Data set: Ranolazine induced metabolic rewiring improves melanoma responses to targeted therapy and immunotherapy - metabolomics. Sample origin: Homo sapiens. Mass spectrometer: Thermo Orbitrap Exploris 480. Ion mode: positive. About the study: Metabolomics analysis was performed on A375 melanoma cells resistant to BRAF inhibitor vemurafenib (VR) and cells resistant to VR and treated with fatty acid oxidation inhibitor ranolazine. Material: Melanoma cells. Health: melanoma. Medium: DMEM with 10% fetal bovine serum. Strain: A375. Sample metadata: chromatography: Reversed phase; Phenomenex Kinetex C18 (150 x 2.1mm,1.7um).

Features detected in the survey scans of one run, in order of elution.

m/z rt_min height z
202.109 3.76 1.9e5 -
101.107 3.76 1.8e5 -
82.053 3.76 1.8e5 -
177.113 3.76 1.7e5 -
120.056 3.76 1.7e5 -
150.103 3.76 1.7e5 -
96.056 3.76 1.7e5 -
190.109 3.76 1.6e5 -
160.074 3.76 1.6e5 -
154.134 3.76 1.5e5 -
683.464 3.76 1.4e5 -
137.082 3.76 1.4e5 -
148.087 3.76 1.4e5 -
138.066 3.76 1.3e5 -
200.093 3.76 1.3e5 -
152.082 3.76 1.3e5 -
109.076 3.76 1.3e5 -
125.107 3.76 1.2e5 -
121.064 3.76 1.2e5 -
100.039 3.76 1.1e5 -
724.491 3.76 1.0e5 1
114.103 3.76 1.0e5 -
177.077 3.76 9.4e4 -
176.093 3.76 9.1e4 -
108.056 3.76 8.6e4 -
165.077 3.76 8.5e4 -
109.023 3.76 8.2e4 -
162.090 3.76 8.1e4 -
134.071 3.76 8.0e4 -
628.421 3.76 7.4e4 -
110.522 3.76 7.3e4 -
117.066 3.76 7.1e4 -
191.093 3.76 6.9e4 -
84.056 3.76 6.4e4 -
86.060 3.76 6.1e4 -
173.082 3.76 5.7e4 -
113.964 3.76 5.2e4 -
135.067 3.76 4.7e4 -
155.129 3.77 4.1e5 -
665.416 3.77 2.7e5 1
681.448 3.77 2.6e5 1
152.118 3.77 2.1e5 -
72.081 3.77 1.7e5 -
654.437 3.77 1.5e5 -
115.050 3.77 1.5e5 -
196.156 3.77 1.5e5 -
179.129 3.77 1.5e5 -
181.145 3.77 1.5e5 -
192.124 3.77 1.5e5 -
72.044 3.77 1.3e5 -
189.113 3.77 1.2e5 -
174.090 3.77 1.0e5 -
722.474 3.77 9.5e4 -
709.443 3.77 9.2e4 -
139.098 3.77 8.8e4 -
68.049 3.77 8.2e4 -
154.097 3.77 8.1e4 -
149.095 3.77 7.6e4 -
481.254 3.77 7.2e4 -
191.129 3.77 6.7e4 -
197.103 3.77 6.7e4 -
190.957 3.77 6.5e4 -
697.443 3.77 6.2e4 -
299.110 3.77 1.0e6 1
655.432 3.77 5.6e5 1
724.528 3.77 4.4e5 1
68.818 3.77 3.1e5 -
141.102 3.77 3.0e5 -
217.105 3.77 2.7e5 -
150.128 3.77 2.5e5 -
127.087 3.77 1.9e5 -
107.967 3.77 1.8e5 -
454.293 3.77 1.8e5 -
229.137 3.77 1.4e5 -
849.543 3.77 1.0e5 -
229.141 3.77 9.2e4 -
320.256 3.77 7.7e4 -
71.382 3.77 7.0e4 -
450.379 3.77 6.8e4 -
105.042 3.77 6.5e4 -
116.107 3.77 6.4e4 -
378.321 3.77 6.4e4 -
116.082 3.77 6.2e4 -
245.100 3.77 5.7e4 -
814.536 3.77 5.5e4 -
790.538 3.77 5.4e4 -
88.112 3.78 7.6e5 -
165.113 3.78 4.4e5 -
243.942 3.78 3.4e5 -
169.145 3.78 3.2e5 -
86.079 3.78 2.5e5 -
194.140 3.78 2.0e5 -
180.124 3.78 1.3e5 -
311.929 3.78 1.2e5 -
383.204 3.78 1.1e5 -
166.134 3.78 1.0e5 -
751.547 3.78 1.0e5 -
764.522 3.78 1.0e5 -
142.134 3.78 9.4e4 -
448.291 3.78 8.0e4 -
788.521 3.78 7.7e4 -
129.102 3.78 7.0e4 -
71.060 3.78 6.1e4 -
171.160 3.78 5.5e4 -
294.939 3.78 8.9e5 -
498.901 3.78 8.4e5 -
216.923 3.78 7.8e5 -
393.298 3.78 6.6e5 1
850.555 3.78 5.8e5 1
566.889 3.78 5.2e5 -
115.123 3.78 5.2e5 -
795.573 3.78 4.2e5 2
634.876 3.78 3.8e5 -
420.885 3.78 3.6e5 -
218.920 3.78 3.1e5 -
352.898 3.78 3.1e5 -
783.068 3.78 2.9e5 1
769.053 3.78 2.8e5 2
488.873 3.78 2.8e5 -
116.144 3.78 2.4e5 -
556.860 3.78 2.3e5 -
876.571 3.78 2.3e5 1
194.115 3.78 2.2e5 -
206.140 3.78 1.8e5 -
100.112 3.78 1.8e5 -
248.164 3.78 1.6e5 -
918.542 3.78 1.6e5 1
874.554 3.78 1.3e5 -
816.589 3.78 1.3e5 -
354.895 3.78 1.2e5 -
858.598 3.78 8.1e4 -
365.194 3.78 8.0e4 -
538.163 3.78 7.3e4 -
195.123 3.78 6.5e4 -
790.575 3.78 6.4e4 -
944.558 3.78 6.1e4 -
180.099 3.78 5.8e4 -
225.135 3.78 4.9e4 -
160.116 3.78 4.8e4 -
706.538 3.79 1.0e6 1
734.571 3.79 1.0e6 1
429.240 3.79 9.0e5 1
810.602 3.79 8.3e5 1
772.585 3.79 8.1e5 1
768.552 3.79 7.5e5 1
806.568 3.79 7.1e5 1
756.553 3.79 5.7e5 1
794.568 3.79 4.9e5 -
84.510 3.79 4.6e5 -
242.925 3.79 4.6e5 -
728.521 3.79 4.4e5 1
720.554 3.79 3.7e5 1
832.583 3.79 3.7e5 1
121.966 3.79 3.4e5 -
834.601 3.79 3.3e5 1
441.189 3.79 2.9e5 -
742.538 3.79 2.8e5 1
792.590 3.79 2.7e5 1
130.159 3.79 2.7e5 -
794.606 3.79 2.7e5 1
848.538 3.79 2.6e5 -
782.061 3.79 2.6e5 -
330.204 3.79 2.6e5 -
610.184 3.79 2.6e5 1
213.142 3.79 2.5e5 -
194.118 3.79 2.5e5 -
122.097 3.79 2.5e5 -
702.864 3.79 2.4e5 -
836.617 3.79 2.4e5 1
822.523 3.79 2.3e5 1
103.956 3.79 2.3e5 -
767.543 3.79 2.3e5 -
129.066 3.79 2.2e5 -
768.590 3.79 2.1e5 1
84.621 3.79 2.1e5 -
766.574 3.79 2.0e5 1
70.593 3.79 2.0e5 -
87.401 3.79 2.0e5 -
88.076 3.79 2.0e5 -
378.901 3.79 2.0e5 -
289.177 3.79 2.0e5 -
81.395 3.79 1.9e5 -
446.888 3.79 1.9e5 -
795.069 3.79 1.9e5 -
86.952 3.79 1.8e5 -
770.568 3.79 1.8e5 2
158.154 3.79 1.8e5 -
84.286 3.79 1.7e5 -
792.554 3.79 1.6e5 1
188.024 3.79 1.5e5 -
371.316 3.79 1.5e5 -
830.568 3.79 1.5e5 1
310.913 3.79 1.5e5 -
178.123 3.79 1.5e5 -
725.556 3.79 1.4e5 1
194.154 3.79 1.4e5 -
182.190 3.79 1.4e5 -
342.264 3.79 1.4e5 -
105.954 3.79 1.4e5 -
315.084 3.79 1.3e5 -
758.062 3.79 1.3e5 -
716.559 3.79 1.2e5 -
86.097 3.79 1.2e5 -
808.076 3.79 1.1e5 -
797.589 3.79 1.1e5 -
785.085 3.79 1.1e5 -
184.133 3.79 1.1e5 -
514.875 3.79 1.1e5 -
257.168 3.79 1.1e5 -
818.606 3.79 1.1e5 -
778.538 3.79 1.0e5 -
820.584 3.79 1.0e5 -
798.601 3.79 1.0e5 -
716.523 3.79 9.9e4 -
186.149 3.79 9.5e4 -
145.979 3.79 9.1e4 -
788.567 3.79 9.1e4 2
740.557 3.79 9.0e4 -
836.540 3.79 8.9e4 -
856.583 3.79 8.9e4 -
269.211 3.79 8.6e4 -
756.045 3.79 8.6e4 -
344.215 3.79 8.5e4 -
186.009 3.79 8.1e4 -
87.512 3.79 7.7e4 -
136.112 3.79 7.3e4 -
744.495 3.79 7.2e4 -
84.398 3.79 7.1e4 -
774.545 3.79 7.1e4 -
136.062 3.79 7.0e4 -
781.053 3.79 6.9e4 -
768.046 3.79 6.8e4 -
269.138 3.79 6.5e4 -
257.267 3.79 6.5e4 -
749.532 3.79 6.4e4 -
81.507 3.79 6.4e4 -
89.843 3.79 6.4e4 -
170.118 3.79 6.3e4 -
690.544 3.79 6.3e4 -
916.527 3.79 5.5e4 -
175.131 3.79 5.3e4 -
84.081 3.79 5.0e5 -
798.541 3.79 4.6e5 1
703.575 3.79 3.9e5 -
718.575 3.79 2.8e5 1
230.140 3.79 2.6e5 -
744.591 3.79 2.6e5 -
824.558 3.79 2.0e5 1
114.091 3.79 1.8e5 -
770.510 3.79 1.8e5 3
750.544 3.79 1.6e5 -
796.526 3.79 1.5e5 -
397.325 3.79 9.5e4 -
771.514 3.79 8.6e4 1
142.098 3.79 8.0e4 -
130.134 3.79 7.8e4 -
862.632 3.79 7.2e4 -
729.591 3.79 5.6e4 -
200.972 3.79 2.7e5 -
226.217 3.79 2.6e5 -
224.989 3.79 2.5e5 -
212.201 3.79 1.2e5 -
144.102 3.79 7.2e4 -
81.047 3.80 3.1e5 -
156.990 3.81 1.0e6 -
343.286 3.81 3.4e5 -
178.991 3.81 3.4e5 -
411.758 3.81 2.9e5 -
773.529 3.81 2.9e5 2
131.023 3.81 2.8e5 -
103.087 3.81 2.2e5 -
241.204 3.81 1.1e6 2
140.962 3.81 8.0e5 -
131.035 3.81 7.4e5 -
213.946 3.81 7.2e5 -
329.919 3.81 6.9e5 -
203.022 3.81 6.4e5 -
167.986 3.81 6.0e5 -
359.819 3.81 6.0e5 -
327.918 3.81 5.9e5 -
175.492 3.81 5.8e5 -
96.515 3.81 5.5e5 -
91.009 3.81 5.4e5 -
131.022 3.81 4.0e5 -
431.756 3.81 3.8e5 2
504.345 3.81 3.8e5 -
264.132 3.81 3.7e5 2
161.970 3.81 3.3e5 -
409.259 3.81 2.9e5 -
114.526 3.81 2.7e5 -
405.750 3.81 2.3e5 -
704.579 3.81 2.2e5 -
313.929 3.81 2.1e5 -
374.105 3.81 2.0e5 -
129.524 3.81 2.0e5 -
196.994 3.81 2.0e5 -
748.529 3.81 1.7e5 -
98.014 3.82 1.1e6 -
137.987 3.82 1.1e6 -
117.028 3.82 1.0e6 -
415.261 3.82 1.0e6 2
432.764 3.82 9.3e5 2
122.964 3.82 8.7e5 -
142.959 3.82 8.2e5 -
493.729 3.82 8.2e5 2
413.756 3.82 8.1e5 1
161.995 3.82 8.1e5 -
129.536 3.82 8.1e5 -
185.983 3.82 7.4e5 -
169.977 3.82 7.2e5 -
183.982 3.82 7.1e5 -
153.993 3.82 6.3e5 -
226.012 3.82 6.1e5 -
246.862 3.82 6.1e5 -
139.041 3.82 6.0e5 -
112.967 3.82 5.8e5 -
117.530 3.82 5.7e5 -
142.991 3.82 5.4e5 -
119.528 3.82 5.3e5 -
145.954 3.82 4.9e5 -
92.504 3.82 4.8e5 -
441.277 3.82 4.8e5 2
107.020 3.82 4.6e5 -
413.779 3.82 4.6e5 -
286.892 3.82 4.5e5 -
288.889 3.82 4.5e5 -
133.033 3.82 4.3e5 -
410.732 3.82 4.2e5 2
143.981 3.82 4.1e5 -
270.106 3.82 4.0e5 -
392.742 3.82 3.4e5 -
157.974 3.82 3.4e5 -
423.758 3.82 3.3e5 -
208.015 3.82 3.2e5 -
787.543 3.82 3.2e5 2
201.991 3.82 3.1e5 -
290.887 3.82 3.1e5 -
427.261 3.82 2.9e5 -
501.234 3.82 2.9e5 -
239.237 3.82 2.6e5 -
254.645 3.82 2.6e5 -
473.713 3.82 2.5e5 -
420.266 3.82 2.2e5 -
150.996 3.82 2.1e5 -
445.266 3.82 1.9e5 -
130.035 3.82 1.5e5 -
378.209 3.82 1.4e5 -
399.764 3.82 1.1e6 2
155.991 3.82 1.0e6 -
428.269 3.82 9.7e5 2
196.017 3.82 9.0e5 -
479.713 3.82 7.9e5 2
114.964 3.82 7.9e5 -
389.727 3.82 7.6e5 -
172.006 3.82 7.0e5 -
132.035 3.82 6.9e5 -
113.029 3.82 6.1e5 -
478.329 3.82 6.0e5 -
169.006 3.82 5.9e5 -
108.023 3.82 5.7e5 -
406.758 3.82 5.5e5 2
155.987 3.82 5.2e5 -
101.509 3.82 5.1e5 -
113.528 3.82 4.9e5 -
291.885 3.82 4.9e5 -
96.961 3.82 4.7e5 -
386.751 3.82 4.6e5 -
119.025 3.82 4.1e5 -
492.721 3.82 3.7e5 -
128.951 3.82 3.6e5 -
456.168 3.82 3.4e5 -
433.819 3.82 3.2e5 -
333.931 3.82 3.2e5 -
206.018 3.82 3.1e5 -
401.727 3.82 3.0e5 -
100.932 3.82 2.8e5 -
164.991 3.82 2.8e5 -
132.033 3.82 2.6e5 -
133.530 3.82 2.5e5 -
197.001 3.82 2.4e5 -
77.001 3.82 2.4e5 -
115.979 3.82 2.2e5 -
303.904 3.82 2.2e5 -
860.510 3.82 2.1e5 1
172.977 3.82 1.7e5 -
131.035 3.83 1.0e6 -
248.148 3.83 6.7e5 2
466.705 3.83 6.6e5 2
89.011 3.83 5.6e5 -
87.004 3.83 5.4e5 -
184.001 3.83 5.2e5 -
98.016 3.83 4.3e5 -
113.518 3.83 4.2e5 -
69.994 3.83 3.9e5 -
423.740 3.83 3.2e5 -
165.983 3.83 2.8e5 -
131.032 3.83 2.7e5 -
211.011 3.83 2.5e5 -
120.526 3.83 2.5e5 -
464.722 3.83 2.4e5 -
